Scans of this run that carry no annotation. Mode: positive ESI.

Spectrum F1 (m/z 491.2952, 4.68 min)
peak_mz;height
126.026;0.089
155.089;0.040
159.123;0.061
209.135;0.131
227.149;0.064
261.164;0.042
333.223;0.078
351.187;0.073
351.234;0.076
369.195;0.049
419.263;1.000
420.269;0.271
421.270;0.042
476.250;0.069

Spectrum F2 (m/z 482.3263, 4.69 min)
peak_mz;height
110.077;0.139
126.027;0.146
156.082;0.249
201.168;0.057
271.148;0.116
299.142;0.117
330.159;0.068
331.168;0.285
332.172;0.067
358.156;0.378
359.163;1.000
360.168;0.211
464.285;0.107
482.323;0.120

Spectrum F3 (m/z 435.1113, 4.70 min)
peak_mz;height
109.106;0.045
124.045;0.056
131.091;0.032
133.106;0.039
159.122;0.045
161.139;0.040
164.076;0.040
188.040;0.036
228.052;0.953
229.059;1.000
230.062;0.177
231.057;0.038
397.313;0.034
417.093;0.055

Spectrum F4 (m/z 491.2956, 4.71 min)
peak_mz;height
86.101;0.035
147.122;0.056
209.136;0.037
287.165;0.036
367.132;0.238
368.138;0.144
369.143;0.045
369.198;0.034
412.286;0.034
419.196;0.034
419.265;1.000
420.269;0.270
421.265;0.048
430.301;0.035

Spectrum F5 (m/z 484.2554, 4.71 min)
peak_mz;height
110.077;0.109
126.027;0.095
156.081;0.161
201.168;0.065
271.149;0.091
299.144;0.141
330.161;0.093
331.169;0.246
339.272;0.064
358.157;0.382
359.163;1.000
360.166;0.194
464.284;0.097
482.326;0.099

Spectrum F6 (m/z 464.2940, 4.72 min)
peak_mz;height
109.106;0.086
120.086;0.161
126.026;0.161
135.123;0.089
147.121;0.084
201.167;0.082
208.068;0.115
215.183;0.080
331.214;0.150
389.217;1.000
390.223;0.291
403.233;0.107
461.240;0.837
462.244;0.283

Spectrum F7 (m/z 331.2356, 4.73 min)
peak_mz;height
105.075;0.325
107.091;0.387
119.091;0.340
133.106;0.455
135.121;0.459
147.121;0.330
151.080;0.503
159.123;0.478
161.136;0.868
175.154;0.383
185.136;0.405
228.051;1.000
231.142;0.400
313.220;0.508

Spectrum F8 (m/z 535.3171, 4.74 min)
peak_mz;height
120.087;0.037
126.027;0.068
148.007;0.033
203.109;0.058
249.187;0.030
264.128;0.032
337.252;0.036
410.294;0.107
411.297;0.047
462.268;0.073
463.289;0.384
464.293;0.107
533.314;0.043
535.311;1.000

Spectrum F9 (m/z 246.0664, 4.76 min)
peak_mz;height
130.033;0.111
158.064;0.534
159.031;0.127
160.080;0.162
169.056;0.339
174.044;0.120
195.072;0.200
200.057;0.119
202.036;1.000
203.042;0.297
204.052;0.317
216.051;0.160
228.052;0.417
246.064;0.118

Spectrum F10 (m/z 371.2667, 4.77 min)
peak_mz;height
93.074;0.351
105.075;0.481
119.091;0.329
133.108;0.501
145.104;0.714
147.121;0.441
157.105;0.546
159.121;0.728
161.137;0.461
163.117;0.335
199.153;0.393
261.185;0.393
353.248;1.000
355.264;0.845

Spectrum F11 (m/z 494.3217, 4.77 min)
peak_mz;height
136.081;0.283
165.060;0.231
245.158;0.820
258.190;0.732
277.221;0.281
287.168;1.000
304.194;0.363
305.192;0.207
312.199;0.709
313.188;0.277
330.208;0.363
412.285;0.212
419.263;0.265
491.286;0.296

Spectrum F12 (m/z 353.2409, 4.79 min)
peak_mz;height
95.093;0.875
107.090;0.639
109.104;1.000
119.093;0.979
121.106;0.743
123.121;0.597
133.107;0.524
157.107;0.974
159.120;0.817
161.135;0.707
162.060;0.534
191.122;0.576
243.140;0.566
294.247;0.608

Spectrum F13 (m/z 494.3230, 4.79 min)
peak_mz;height
136.080;0.170
161.064;0.149
165.060;0.151
245.157;0.439
258.189;0.342
287.168;0.470
288.170;0.167
304.195;0.215
312.199;1.000
313.188;0.396
330.210;0.507
331.211;0.190
376.213;0.268
412.291;0.216

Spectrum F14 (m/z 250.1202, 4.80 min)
peak_mz;height
134.051;0.460
135.054;0.036
140.033;0.030
152.061;0.047
165.027;0.172
182.054;1.000
183.059;0.042
184.049;0.094
194.052;0.063

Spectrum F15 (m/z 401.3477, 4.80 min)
peak_mz;height
72.087;0.253
95.091;0.138
107.093;0.126
109.107;0.190
242.180;0.186
267.232;0.180
348.294;0.469
349.295;0.143
365.321;0.296
366.304;1.000
367.306;0.250
381.316;0.105
383.331;0.606
384.317;0.353

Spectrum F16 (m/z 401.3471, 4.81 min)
peak_mz;height
72.087;0.258
95.091;0.158
109.107;0.138
119.091;0.134
242.181;0.225
259.204;0.123
267.237;0.143
331.212;0.130
348.294;0.445
365.321;0.244
366.303;1.000
367.311;0.165
383.330;0.597
384.320;0.296

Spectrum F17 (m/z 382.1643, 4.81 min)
peak_mz;height
182.054;1.000
183.055;0.067
184.050;0.036
194.054;0.224
195.055;0.041
250.116;0.719
251.119;0.087
252.113;0.037
380.254;0.031

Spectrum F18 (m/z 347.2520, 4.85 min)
peak_mz;height
93.075;0.169
95.091;0.307
109.107;0.224
121.106;0.313
133.105;0.218
139.116;0.146
145.105;0.144
147.121;0.151
149.101;0.185
159.121;0.162
163.116;0.144
247.210;0.148
275.205;0.572
293.214;1.000

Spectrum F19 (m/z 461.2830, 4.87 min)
peak_mz;height
389.254;1.000
390.257;0.234
391.259;0.031

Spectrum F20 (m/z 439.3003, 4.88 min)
peak_mz;height
85.034;0.243
103.081;0.212
123.049;0.519
131.075;1.000
132.080;0.096
137.066;0.098
144.109;0.086
231.117;0.087
249.188;0.091
277.183;0.436
311.144;0.086
379.215;0.131
382.320;0.101
419.248;0.102

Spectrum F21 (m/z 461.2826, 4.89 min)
peak_mz;height
389.254;1.000
390.257;0.229

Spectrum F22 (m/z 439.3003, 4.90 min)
peak_mz;height
85.034;0.060
103.080;0.243
105.075;0.042
123.050;0.092
131.075;1.000
132.079;0.059
133.107;0.046
137.063;0.160
144.050;0.051
231.117;0.046
277.183;0.094
308.071;0.052
382.323;0.069
400.332;0.051

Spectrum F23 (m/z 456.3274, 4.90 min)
peak_mz;height
103.081;0.110
131.075;0.553
132.078;0.045
389.253;1.000
454.328;0.064

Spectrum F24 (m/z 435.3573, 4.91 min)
peak_mz;height
103.080;0.244
109.105;0.182
131.075;1.000
144.050;0.307
145.106;0.250
146.032;0.199
159.122;0.263
213.168;0.195
253.197;0.407
255.212;0.240
281.230;0.350
381.318;0.664
382.321;0.234
399.329;0.293

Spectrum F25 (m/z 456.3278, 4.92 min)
peak_mz;height
103.080;0.109
131.075;0.452
132.078;0.037
351.189;0.034
389.253;1.000
454.330;0.032

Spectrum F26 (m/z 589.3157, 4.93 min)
peak_mz;height
299.142;0.231
346.193;0.064
348.210;0.157
392.199;0.105
405.207;0.051
406.214;0.134
407.217;0.041
421.239;0.166
422.241;0.048
447.217;0.056
464.220;0.741
465.226;0.712
466.234;1.000
467.238;0.227

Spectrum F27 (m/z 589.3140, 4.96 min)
peak_mz;height
299.142;0.238
300.145;0.041
343.167;0.070
346.195;0.043
348.210;0.091
392.200;0.059
406.215;0.092
421.238;0.109
422.243;0.032
447.218;0.034
464.220;0.472
465.227;0.451
466.235;1.000
467.239;0.232

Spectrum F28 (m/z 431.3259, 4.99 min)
peak_mz;height
119.090;0.212
133.107;0.265
145.106;0.368
146.032;0.587
147.122;0.253
159.121;0.371
199.153;0.311
201.168;0.220
213.168;0.313
255.215;0.250
399.330;0.303
413.308;1.000
414.310;0.291
429.284;0.312

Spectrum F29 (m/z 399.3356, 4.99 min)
peak_mz;height
107.091;0.329
109.107;0.268
133.107;0.219
145.106;0.336
147.120;0.277
157.105;0.182
159.122;0.384
171.121;0.221
199.151;0.298
213.167;0.426
227.183;0.192
255.216;0.222
381.319;1.000
382.322;0.333

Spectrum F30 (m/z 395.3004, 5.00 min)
peak_mz;height
147.085;0.374
151.080;0.382
161.100;0.226
163.080;0.459
175.080;0.411
175.115;0.279
227.183;0.271
245.194;0.476
255.179;0.223
273.187;0.517
330.246;0.767
359.272;0.802
360.258;0.497
377.283;1.000

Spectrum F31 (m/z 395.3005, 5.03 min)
peak_mz;height
147.085;0.596
151.080;0.425
161.100;0.309
163.080;0.558
175.080;0.410
175.116;0.346
227.184;0.320
245.194;0.671
255.177;0.344
273.188;0.498
330.246;0.971
359.272;1.000
360.259;0.446
377.283;0.949

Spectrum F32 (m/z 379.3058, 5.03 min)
peak_mz;height
72.087;0.397
81.075;0.190
95.091;0.396
109.107;0.320
121.106;0.231
147.085;0.248
157.104;0.190
161.100;0.180
171.122;0.179
194.123;0.182
245.193;0.342
344.261;0.633
361.285;0.451
362.272;1.000

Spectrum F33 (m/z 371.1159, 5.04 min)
peak_mz;height
119.090;0.082
133.106;0.131
135.121;0.092
145.105;0.074
147.121;0.111
159.122;0.241
161.137;0.163
173.137;0.101
177.133;0.061
213.167;0.094
228.051;1.000
229.054;0.123
355.266;0.367
356.268;0.062

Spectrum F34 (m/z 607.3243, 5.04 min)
peak_mz;height
148.080;0.326
149.085;0.051
150.097;0.075
166.091;1.000
167.094;0.105
168.107;0.219
273.163;0.204
275.178;0.084
291.174;0.347
292.177;0.052
293.189;0.186
359.162;0.038
482.230;0.054
484.247;0.037

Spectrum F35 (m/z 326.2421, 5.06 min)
peak_mz;height
83.055;0.084
86.102;0.456
93.075;0.172
105.075;0.090
107.091;0.171
131.090;0.087
132.106;0.300
133.106;0.454
135.121;0.227
149.137;0.136
151.117;0.108
159.122;0.165
177.133;0.182
324.235;1.000

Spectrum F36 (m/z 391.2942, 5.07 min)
peak_mz;height
133.106;0.203
135.122;0.240
145.106;0.184
147.121;0.332
149.137;0.155
159.122;0.545
161.137;0.332
173.136;0.219
195.142;0.155
199.152;0.156
213.168;0.163
337.255;0.179
355.266;1.000
356.269;0.268

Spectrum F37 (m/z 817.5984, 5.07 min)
peak_mz;height
159.121;0.048
337.255;0.101
355.266;1.000
356.269;0.281
357.272;0.036
373.276;0.645
374.279;0.189
391.287;0.035

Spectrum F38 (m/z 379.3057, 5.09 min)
peak_mz;height
147.085;0.393
151.080;0.245
161.100;0.193
163.080;0.338
175.080;0.326
175.116;0.238
227.183;0.182
245.194;0.374
255.178;0.202
273.188;0.434
344.261;1.000
345.265;0.188
361.288;0.968
362.290;0.174

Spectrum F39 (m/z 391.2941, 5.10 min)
peak_mz;height
119.090;0.191
121.106;0.185
133.106;0.212
135.122;0.276
145.106;0.204
147.121;0.385
159.121;0.580
161.137;0.415
173.137;0.241
199.152;0.196
213.168;0.181
337.255;0.301
355.266;1.000
356.269;0.255

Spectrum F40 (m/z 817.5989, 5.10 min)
peak_mz;height
159.121;0.049
337.255;0.107
353.249;0.030
355.266;1.000
356.269;0.282
357.273;0.036
373.276;0.616
374.280;0.173
391.287;0.032

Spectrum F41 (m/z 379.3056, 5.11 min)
peak_mz;height
147.085;0.478
151.080;0.307
161.100;0.235
163.080;0.396
175.080;0.395
175.116;0.265
203.111;0.203
245.194;0.413
255.178;0.216
273.188;0.422
344.262;1.000
345.265;0.197
361.288;0.958
362.291;0.191

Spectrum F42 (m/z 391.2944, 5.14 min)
peak_mz;height
109.106;0.228
133.106;0.352
135.122;0.316
145.106;0.303
147.122;0.473
159.122;0.745
161.137;0.388
173.137;0.228
199.152;0.244
335.240;0.343
337.256;0.281
353.251;0.395
355.266;1.000
356.268;0.278

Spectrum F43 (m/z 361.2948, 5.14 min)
peak_mz;height
119.091;0.364
129.076;0.373
147.085;0.725
151.080;0.618
161.101;0.399
163.080;0.660
175.082;0.496
175.116;0.372
185.100;0.365
203.109;0.341
227.183;0.351
245.195;0.426
273.189;0.569
344.261;1.000

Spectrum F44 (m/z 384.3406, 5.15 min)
peak_mz;height
72.088;0.133
81.075;0.049
93.075;0.074
95.091;0.060
107.091;0.048
119.090;0.037
133.106;0.060
135.121;0.044
231.215;0.037
330.283;0.068
348.293;1.000
349.296;0.304
365.318;0.459
366.322;0.158

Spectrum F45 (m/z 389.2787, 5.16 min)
peak_mz;height
133.106;0.465
135.122;0.304
145.106;0.422
147.121;0.371
157.106;0.333
159.121;0.803
161.136;0.396
173.136;0.306
197.135;0.311
213.168;0.324
335.239;0.733
353.249;1.000
355.265;0.789
371.260;0.375

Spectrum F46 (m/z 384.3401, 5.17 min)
peak_mz;height
72.087;0.152
93.075;0.055
95.092;0.059
109.107;0.056
119.091;0.059
121.105;0.057
133.106;0.065
135.121;0.057
147.121;0.058
330.283;0.065
348.293;1.000
349.295;0.320
365.318;0.451
366.324;0.139

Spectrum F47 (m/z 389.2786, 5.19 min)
peak_mz;height
119.091;0.433
133.106;0.448
135.122;0.399
145.106;0.463
147.121;0.449
157.106;0.471
159.121;0.746
161.137;0.437
185.138;0.345
199.150;0.399
335.242;0.586
353.250;1.000
355.266;0.824
371.261;0.439

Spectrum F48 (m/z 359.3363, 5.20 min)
peak_mz;height
72.087;0.128
81.075;0.077
95.091;0.123
109.106;0.091
133.106;0.066
147.085;0.071
149.102;0.060
151.080;0.073
157.106;0.055
306.284;0.082
324.293;1.000
325.297;0.185
341.319;0.503
342.319;0.071

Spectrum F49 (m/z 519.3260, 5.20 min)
peak_mz;height
197.112;0.042
197.132;0.047
200.148;0.037
215.122;0.059
227.157;0.035
328.205;0.068
447.295;1.000
448.298;0.249
449.299;0.040

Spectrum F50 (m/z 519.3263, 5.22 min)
peak_mz;height
447.294;1.000
448.298;0.241
449.302;0.037

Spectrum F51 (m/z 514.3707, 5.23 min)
peak_mz;height
103.081;0.168
112.117;0.111
116.075;0.036
131.075;0.928
132.078;0.072
146.101;0.075
175.138;0.041
189.116;0.069
259.184;0.550
260.189;0.093
287.179;0.188
288.183;0.036
447.294;1.000
512.272;0.054

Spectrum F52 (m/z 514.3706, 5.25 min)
peak_mz;height
103.080;0.134
112.117;0.200
116.075;0.055
117.096;0.053
131.075;0.882
132.078;0.067
146.101;0.131
175.137;0.037
189.117;0.073
229.159;0.038
259.184;0.775
260.186;0.120
287.178;0.253
447.294;1.000

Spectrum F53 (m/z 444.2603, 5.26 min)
peak_mz;height
94.072;0.033
120.086;0.033
122.065;0.213
124.080;0.050
138.096;1.000
139.099;0.109
140.111;0.158
207.153;0.122
233.168;0.041
235.146;0.064
251.179;0.501
252.181;0.081
279.173;0.075
400.227;0.034

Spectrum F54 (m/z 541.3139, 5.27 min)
peak_mz;height
116.076;0.158
120.086;0.140
122.065;0.057
138.096;0.548
140.112;0.076
207.152;0.145
235.148;0.088
251.179;1.000
252.182;0.143
263.143;0.181
279.174;0.462
280.178;0.086
426.241;0.189
427.245;0.062

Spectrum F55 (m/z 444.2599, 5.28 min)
peak_mz;height
122.065;0.161
124.080;0.066
138.096;1.000
139.098;0.112
140.111;0.164
145.104;0.044
147.122;0.032
207.154;0.193
235.146;0.094
251.180;0.465
252.184;0.054
253.195;0.049
279.175;0.079
400.227;0.047

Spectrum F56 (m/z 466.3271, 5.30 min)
peak_mz;height
85.034;0.396
123.049;1.000
124.053;0.095
144.106;0.166
149.065;0.063
163.080;0.076
277.219;0.251
278.222;0.064
305.214;0.969
306.219;0.212
323.226;0.056
337.223;0.085
407.245;0.274
447.242;0.064

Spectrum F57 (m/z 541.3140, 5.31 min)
peak_mz;height
116.075;0.299
120.085;0.154
131.075;0.140
138.097;0.529
140.111;0.103
227.106;0.128
235.147;0.107
251.179;1.000
252.183;0.198
255.210;0.107
263.142;0.232
279.175;0.514
331.083;0.128
426.240;0.208

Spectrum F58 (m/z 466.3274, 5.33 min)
peak_mz;height
85.034;0.542
123.049;1.000
124.052;0.101
137.064;0.109
144.106;0.117
163.079;0.088
277.220;0.170
278.222;0.052
305.214;0.835
306.217;0.209
319.217;0.050
337.228;0.104
407.246;0.166
447.245;0.059

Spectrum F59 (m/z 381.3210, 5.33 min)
peak_mz;height
72.087;0.149
121.108;0.126
135.086;0.137
147.085;0.166
151.079;0.454
163.080;0.594
175.115;0.176
247.209;0.144
275.205;0.328
292.229;0.323
346.276;1.000
347.279;0.229
363.304;0.881
364.307;0.217

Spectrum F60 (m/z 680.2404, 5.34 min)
peak_mz;height
335.191;0.131
525.134;1.000
526.140;0.553
527.133;0.526
528.130;0.280
529.128;0.121
542.135;0.798
543.143;0.972
544.138;0.548
545.136;0.471
546.132;0.124
648.205;0.239
649.207;0.240
650.204;0.175

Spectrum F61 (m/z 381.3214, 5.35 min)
peak_mz;height
135.085;0.232
149.101;0.146
151.080;0.606
163.080;0.603
165.095;0.142
175.116;0.214
247.208;0.180
257.193;0.176
275.204;0.387
292.231;0.320
346.277;1.000
347.280;0.263
363.304;0.887
364.308;0.174

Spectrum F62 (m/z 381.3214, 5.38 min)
peak_mz;height
135.085;0.249
149.100;0.119
151.080;0.569
163.080;0.560
164.080;0.113
175.116;0.144
247.209;0.200
257.194;0.167
275.204;0.428
292.232;0.374
346.277;1.000
347.280;0.195
363.303;0.967
364.306;0.184

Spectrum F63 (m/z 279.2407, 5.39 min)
peak_mz;height
67.061;0.226
79.060;0.216
81.076;0.744
93.076;0.365
95.091;1.000
105.077;0.146
107.091;0.169
109.107;0.188
121.106;0.245
131.091;0.112
135.120;0.160
145.105;0.147
159.121;0.110
163.154;0.130

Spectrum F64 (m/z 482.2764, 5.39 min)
peak_mz;height
86.103;0.128
158.101;0.270
169.138;0.170
176.111;0.645
188.148;0.307
241.159;0.192
245.169;0.179
289.194;0.601
290.198;0.136
317.183;0.250
335.193;1.000
336.196;0.215
353.203;0.987
354.208;0.142

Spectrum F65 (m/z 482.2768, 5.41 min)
peak_mz;height
128.075;0.077
158.103;0.127
169.139;0.083
169.175;0.057
176.112;0.274
188.149;0.088
241.158;0.172
245.168;0.063
289.194;0.265
317.184;0.244
335.192;1.000
336.196;0.146
353.203;0.732
354.206;0.143

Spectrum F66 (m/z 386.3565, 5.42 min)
peak_mz;height
72.087;0.120
95.091;0.069
121.106;0.069
135.121;0.100
147.122;0.069
159.122;0.063
332.296;0.091
335.240;0.066
350.308;1.000
351.312;0.271
353.250;0.147
367.335;0.590
368.334;0.200
371.261;0.085

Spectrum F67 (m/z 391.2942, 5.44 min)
peak_mz;height
105.075;0.193
107.091;0.215
119.092;0.234
133.106;0.365
145.106;0.248
147.122;0.576
159.122;0.359
161.137;0.494
207.142;0.309
213.168;0.318
247.173;0.204
353.251;0.208
355.266;1.000
356.270;0.274

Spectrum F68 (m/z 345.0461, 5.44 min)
peak_mz;height
95.091;0.079
109.107;0.082
121.106;0.076
133.106;0.071
240.236;0.795
241.047;0.697
241.240;0.097
242.047;0.072
258.008;0.457
259.011;0.086
260.005;0.066
299.034;1.000
300.038;0.204
301.029;0.161

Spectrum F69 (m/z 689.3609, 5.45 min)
peak_mz;height
126.027;0.089
146.064;0.120
174.059;0.051
192.070;0.150
199.153;0.050
208.067;0.069
227.148;0.085
319.246;0.136
337.255;0.387
338.259;0.111
355.265;0.098
462.269;1.000
463.272;0.360
464.269;0.070

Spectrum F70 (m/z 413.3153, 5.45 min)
peak_mz;height
97.106;0.328
119.089;0.361
121.104;0.390
133.108;0.449
135.122;0.289
145.105;0.505
147.122;0.548
159.122;0.583
161.138;0.416
173.138;0.307
253.197;0.381
301.221;0.508
355.269;0.383
395.296;1.000

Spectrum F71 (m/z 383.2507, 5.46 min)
peak_mz;height
72.088;0.185
95.092;0.207
133.107;0.153
135.121;0.131
151.080;0.302
163.080;0.392
175.117;0.138
257.196;0.125
275.205;0.186
346.276;0.534
350.308;1.000
363.303;0.398
364.304;0.204
367.335;0.587

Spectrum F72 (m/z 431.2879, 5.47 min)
peak_mz;height
85.034;0.140
95.093;0.134
133.105;0.129
147.120;0.159
161.138;0.134
213.166;0.130
355.267;1.000
356.271;0.494
357.273;0.174
393.216;0.157
411.224;0.381
412.228;0.140
413.307;0.180
429.235;0.467

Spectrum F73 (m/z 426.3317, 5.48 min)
peak_mz;height
133.105;0.045
145.105;0.052
147.122;0.048
159.121;0.061
161.137;0.056
213.169;0.096
245.158;0.072
247.174;0.053
273.190;0.050
337.255;0.058
355.266;1.000
356.270;0.282
373.277;0.133
411.223;0.055

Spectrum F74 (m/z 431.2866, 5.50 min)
peak_mz;height
95.090;0.053
119.091;0.078
133.106;0.053
135.122;0.061
145.106;0.048
147.122;0.064
159.119;0.047
355.267;0.167
356.271;0.113
395.296;0.055
411.223;0.087
413.307;0.103
429.236;0.094
431.280;1.000

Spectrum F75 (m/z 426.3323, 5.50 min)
peak_mz;height
119.090;0.053
121.106;0.068
145.107;0.076
147.124;0.101
159.122;0.100
161.137;0.058
199.151;0.051
213.168;0.055
227.181;0.055
245.157;0.080
355.267;1.000
356.270;0.196
373.279;0.108
411.223;0.050

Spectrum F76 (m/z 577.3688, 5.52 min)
peak_mz;height
116.075;0.074
120.086;0.048
176.112;0.118
188.148;0.056
245.169;0.058
263.143;0.081
289.194;0.326
290.199;0.061
317.189;0.122
464.260;0.034
505.337;1.000
506.341;0.277
507.343;0.046

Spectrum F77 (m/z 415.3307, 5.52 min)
peak_mz;height
107.090;0.192
119.091;0.165
131.090;0.175
133.106;0.186
145.106;0.266
147.122;0.207
159.122;0.289
199.153;0.170
213.168;0.353
227.182;0.172
255.216;0.212
397.313;1.000
398.316;0.258
413.307;0.251

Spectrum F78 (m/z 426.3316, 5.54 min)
peak_mz;height
95.092;0.146
107.092;0.145
119.090;0.126
145.104;0.134
147.120;0.162
157.105;0.116
159.122;0.176
161.136;0.146
173.135;0.115
199.151;0.126
213.168;0.122
355.268;1.000
356.272;0.255
373.276;0.154

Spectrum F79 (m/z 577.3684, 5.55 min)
peak_mz;height
289.195;0.054
505.336;1.000
506.340;0.277
507.341;0.053

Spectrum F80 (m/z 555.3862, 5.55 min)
peak_mz;height
103.080;0.191
117.096;0.092
120.085;0.032
131.075;1.000
132.078;0.103
166.090;0.055
175.137;0.032
189.117;0.047
277.094;0.060
455.316;0.250
456.319;0.099
523.349;0.036
553.308;0.036
553.343;0.047

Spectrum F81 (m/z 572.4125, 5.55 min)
peak_mz;height
103.081;0.128
117.097;0.079
131.075;1.000
132.078;0.070
175.137;0.046
189.116;0.073
247.159;0.043
505.337;0.565

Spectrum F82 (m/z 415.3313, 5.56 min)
peak_mz;height
85.035;0.303
121.106;0.206
135.122;0.236
145.106;0.438
159.121;0.443
161.136;0.283
173.137;0.246
199.152;0.276
213.168;0.341
216.108;0.299
395.299;0.260
397.313;1.000
398.314;0.265
413.306;0.215

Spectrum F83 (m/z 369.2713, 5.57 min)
peak_mz;height
119.092;0.520
121.106;0.233
133.106;0.310
145.105;0.287
157.104;0.235
159.120;0.279
173.131;0.240
199.154;0.375
213.169;0.208
227.183;0.251
245.160;0.202
254.205;0.205
355.266;1.000
367.252;0.337

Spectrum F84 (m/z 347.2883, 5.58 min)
peak_mz;height
81.076;0.472
93.075;0.363
95.091;0.891
107.091;0.304
109.107;0.760
121.106;0.346
123.122;0.314
133.107;0.261
135.122;0.511
147.121;0.286
149.137;0.286
161.137;0.281
261.227;0.588
279.236;1.000

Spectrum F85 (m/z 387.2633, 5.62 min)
peak_mz;height
145.106;0.215
155.090;0.342
157.105;0.172
159.122;0.230
169.106;0.179
171.123;0.172
173.101;0.315
183.121;0.242
197.136;0.218
209.138;0.176
210.144;0.310
229.112;0.205
311.205;0.600
369.245;1.000

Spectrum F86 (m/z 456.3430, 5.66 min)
peak_mz;height
85.035;1.000
107.091;0.194
121.106;0.348
135.122;0.381
144.107;0.392
147.122;0.201
149.102;0.188
149.138;0.236
259.208;0.210
277.220;0.926
278.223;0.241
351.254;0.344
361.242;0.218
379.250;0.393

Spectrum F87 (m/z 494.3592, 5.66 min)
peak_mz;height
85.034;0.489
109.106;0.076
123.049;0.733
144.106;0.102
149.100;0.165
163.081;0.129
165.095;0.082
189.132;0.098
305.250;0.217
333.245;1.000
334.252;0.310
435.272;0.210
436.281;0.081
492.335;0.119

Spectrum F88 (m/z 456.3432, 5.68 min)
peak_mz;height
85.034;1.000
95.090;0.202
121.106;0.283
133.104;0.164
135.122;0.307
144.106;0.237
147.120;0.161
149.101;0.195
159.120;0.151
259.210;0.170
277.219;0.567
351.254;0.263
361.239;0.166
379.251;0.156

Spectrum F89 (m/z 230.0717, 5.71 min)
peak_mz;height
129.074;0.050
130.034;0.168
156.084;0.103
158.065;0.349
169.056;0.381
170.064;0.100
174.041;0.282
184.080;0.054
197.087;0.074
202.036;1.000
202.070;0.051
203.040;0.085
204.033;0.057
215.043;0.080

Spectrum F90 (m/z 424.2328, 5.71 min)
peak_mz;height
120.085;0.501
130.070;0.069
148.008;0.100
148.082;0.195
159.121;0.081
186.132;0.333
214.128;0.111
222.132;0.089
231.152;1.000
232.157;0.185
263.085;0.113
277.159;0.176
333.199;0.176
379.204;0.130

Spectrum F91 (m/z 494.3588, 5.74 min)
peak_mz;height
85.034;0.507
123.049;0.918
124.053;0.080
144.107;0.143
149.063;0.050
149.101;0.058
163.081;0.053
165.095;0.074
305.250;0.234
306.254;0.065
333.245;1.000
334.249;0.286
435.277;0.256
436.280;0.086

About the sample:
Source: Mus musculus
Mass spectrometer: impact
This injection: latitude and longitude as deposited: 32.84 N, 117.26 W; treatment: Trypanosoma cruzi infection (CL+Luc); method: LC-MS C18 positive ESI, maXis Impact; extract: 50% methanol; health: Chagas disease (infected); material: feces; infection phase: post; time: day 3 post-infection
